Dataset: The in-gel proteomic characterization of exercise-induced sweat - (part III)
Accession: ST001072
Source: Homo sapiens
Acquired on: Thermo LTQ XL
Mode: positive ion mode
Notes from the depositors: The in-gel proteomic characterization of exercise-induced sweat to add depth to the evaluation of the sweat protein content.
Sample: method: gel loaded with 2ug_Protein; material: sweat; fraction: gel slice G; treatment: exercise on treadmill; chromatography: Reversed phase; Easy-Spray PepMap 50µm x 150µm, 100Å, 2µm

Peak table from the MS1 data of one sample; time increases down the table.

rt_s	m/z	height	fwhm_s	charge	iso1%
470	680.860	1.4e5	355	-	-
477	657.900	5.1e4	254	-	-
477	617.907	4.4e4	238	-	-
485	557.941	1.0e5	284	-	-
485	671.934	7.7e4	292	-	-
493	675.905	2.1e5	314	-	-
501	789.897	1.2e5	314	-	-
501	526.880	7.0e4	254	-	-
501	468.909	4.8e4	362	-	-
508	562.896	1.7e5	307	-	-
516	539.930	3.4e5	292	-	-
516	811.877	8.6e4	352	-	-
531	676.889	7.9e4	307	-	-
546	653.923	3.9e5	292	-	-
546	834.848	4.9e4	314	-	-
562	562.973	7.0e4	177	-	-
569	558.925	5.5e4	261	-	-
569	698.871	4.8e4	261	-	-
577	658.878	1.3e5	299	-	-
577	521.925	5.6e4	238	-	-
592	792.857	1.1e5	246	1	17
600	446.928	6.4e4	277	-	-
600	714.886	6.3e4	223	-	-
623	540.914	1.7e5	269	-	-
623	870.847	8.1e4	223	-	-
623	444.932	6.9e4	254	-	-
623	872.843	6.4e4	246	-	-
630	810.867	2.9e5	269	-	-
630	1140.801	9.0e4	192	1	20
630	1332.763	6.0e4	192	-	-
638	696.875	1.2e5	238	-	-
638	1119.830	8.3e4	246	-	-
638	791.878	5.1e4	269	-	-
646	1367.802	1.2e5	215	-	-
646	906.850	9.3e4	254	-	-
654	1463.784	8.6e4	215	-	-
654	1079.835	6.1e4	231	-	-
654	654.926	5.1e4	292	-	-
662	828.878	2.8e5	277	1	38
662	1193.831	2.5e5	246	1	21
662	827.894	1.7e5	277	-	-
662	1062.811	1.3e5	239	1	16
662	1097.847	1.2e5	231	-	-
662	983.856	1.1e5	246	-	-
662	1236.782	1.0e5	208	1	25
662	1468.738	5.7e4	170	1	37
662	1410.754	5.4e4	162	-	-
662	1090.916	4.7e4	262	-	-
670	670.949	3.6e5	307	-	-
670	809.884	2.1e5	269	-	-
670	1102.803	1.1e5	269	1	27
670	1372.756	8.8e4	223	-	-
670	1253.810	6.2e4	162	-	-
670	940.903	5.5e4	262	-	-
670	850.860	4.8e4	269	-	-
677	966.829	1.7e5	239	-	-
677	832.849	9.6e4	284	1	23
677	1498.822	8.2e4	178	1	31
677	1503.778	6.4e4	200	1	42
677	922.892	4.8e4	254	-	-
677	1124.785	4.4e4	261	-	-
685	923.877	3.8e5	277	1	10
685	1054.896	3.4e5	269	1	20
685	1594.803	1.9e5	139	-	-
685	1210.857	1.5e5	223	1	25
685	968.824	1.4e5	292	-	-
685	1114.875	1.2e5	231	1	22
685	1599.760	1.1e5	109	1	35
685	1360.871	7.4e4	162	1	32
685	1078.859	7.2e4	223	-	-
685	1384.830	6.5e4	193	-	-
685	1238.779	6.1e4	238	-	-
685	1508.733	6.0e4	170	1	30
685	1276.775	5.6e4	200	-	-
685	929.833	5.2e4	269	-	-
685	1006.821	4.7e4	239	-	-
685	1346.832	4.6e4	131	1	45
685	985.852	4.5e4	239	-	-
693	1324.850	5.4e5	223	1	23
693	1329.805	3.5e5	193	1	24
693	946.841	1.5e5	292	1	33
693	1198.786	1.3e5	262	-	-
693	1041.841	9.2e4	284	-	-
693	927.847	8.5e4	284	-	-
693	1099.843	7.2e4	277	-	-
693	941.885	6.5e4	284	1	38
693	1480.812	6.0e4	139	1	40
693	1864.757	5.9e4	101	1	30
693	1094.888	5.8e4	146	-	-
693	1386.824	4.5e4	116	-	-
700	945.858	9.3e4	269	-	-
700	1064.807	7.0e4	192	-	-
700	579.923	6.2e4	322	-	-
700	1616.788	6.2e4	93	1	28
700	1083.814	6.1e4	253	-	-
700	1081.833	6.1e4	115	-	-
700	1076.878	5.4e4	161	-	-
700	1604.713	5.4e4	92	1	28
700	1104.799	4.9e4	292	-	-
700	1088.770	4.4e4	161	-	-
708	784.942	2.9e5	307	1	18
708	928.832	2.7e5	292	-	-
708	556.956	1.3e5	307	-	-
708	806.924	1.2e5	314	-	-
708	1059.851	1.2e5	277	-	-
708	801.968	9.7e4	123	-	-
708	950.812	8.3e4	238	1	23
708	1215.812	7.8e4	193	-	-
708	693.915	6.5e4	314	-	-
708	1369.799	5.4e4	193	-	-
708	1465.782	5.2e4	139	1	36
708	1595.808	4.8e4	147	1	121
716	1334.761	1.2e5	185	-	-
716	925.872	7.3e4	329	1	18
724	920.916	6.7e4	314	1	17
724	692.931	6.6e4	322	-	-
732	1086.787	7.5e4	130	-	-
732	692.853	6.2e4	322	-	-
732	828.829	5.0e4	121	-	-
761	816.834	6.8e4	155	-	-
769	946.793	4.7e4	93	-	-
791	598.867	5.6e4	164	-	-
844	560.870	4.8e4	167	-	-
844	430.912	4.4e4	181	-	-
881	424.895	5.0e4	244	-	-
888	696.413	1.1e5	86	1	37
987	751.441	5.1e4	122	1	48
1020	729.459	8.3e4	137	-	-
1028	560.303	5.3e4	123	-	-
1035	679.386	2.1e5	130	1	34
1057	673.285	8.6e4	144	1	27
1057	667.268	7.1e4	173	1	31
1065	515.328	1.8e6	172	1	23
1065	537.310	3.7e5	167	-	-
1065	559.292	1.2e5	152	-	-
1072	767.271	1.0e5	167	-	-
1072	623.347	5.0e4	153	-	-
1087	402.245	1.2e5	140	1	19
1087	538.314	8.9e4	167	-	-
1087	576.312	4.3e4	145	-	-
1095	601.365	1.5e5	183	1	28
1116	698.368	7.9e4	79	1	30
1124	536.255	5.9e4	58	2	65
1139	488.282	6.1e4	22	2	44
1153	676.385	3.6e5	175	1	34
1153	595.718	7.5e4	35	-	-
1153	594.730	6.6e4	43	2	53
1153	1172.489	6.4e4	35	-	-
1153	598.726	5.4e4	35	2	67
1159	564.766	3.3e6	50	2	56
1159	513.313	1.7e6	50	1	22
1159	814.403	1.1e6	50	1	37
1159	1128.525	9.4e5	50	1	56
1159	885.440	7.7e5	50	1	40
1159	628.339	6.2e5	50	1	23
1159	757.382	3.1e5	50	1	32
1159	575.757	2.6e5	43	2	47
1159	576.745	2.1e5	50	2	51
1159	1150.507	1.8e5	43	1	52
1159	416.260	1.6e5	50	1	16
1159	555.761	1.6e5	58	2	35
1159	1152.480	1.3e5	50	-	-
1159	583.739	1.3e5	58	2	70
1159	587.736	1.1e5	43	2	42
1159	496.286	1.1e5	58	-	-
1159	999.483	9.7e4	50	1	53
1159	586.748	9.6e4	43	2	53
1159	500.245	8.1e4	43	-	-
1159	1166.472	8.0e4	43	-	-
1159	895.424	7.8e4	50	-	-
1159	1010.450	7.7e4	50	1	54
1159	354.140	6.4e4	58	1	20
1159	616.218	6.2e4	43	-	-
1159	372.150	6.0e4	43	-	-
1159	355.124	5.7e4	58	-	-
1159	373.134	5.4e4	43	-	-
1159	982.456	5.2e4	43	-	-
1159	443.223	5.0e4	58	2	29
1159	739.371	4.9e4	43	-	-
1159	598.208	4.7e4	50	-	-
1166	556.249	8.1e4	43	2	44
1173	864.374	4.4e4	132	1	43
1181	731.332	6.4e4	67	1	33
1181	593.327	6.3e4	161	-	-
1196	531.266	7.8e4	37	2	55
1196	835.359	6.5e4	30	-	-
1233	926.444	2.6e5	64	1	37
1241	463.725	7.8e4	45	2	42
1248	466.997	8.9e4	86	1	12
1248	738.364	5.9e4	79	-	-
1248	820.428	4.6e4	36	-	-
1263	873.440	1.5e5	56	-	-
1263	459.034	9.1e4	162	-	-
1263	739.319	7.8e4	21	-	-
1263	487.003	6.8e4	93	-	-
1271	755.406	2.5e5	41	1	40
1271	571.773	1.1e5	27	2	62
1271	527.164	1.0e5	169	1	24
1271	486.061	5.7e4	127	-	-
1277	1045.561	1.1e6	34	1	50
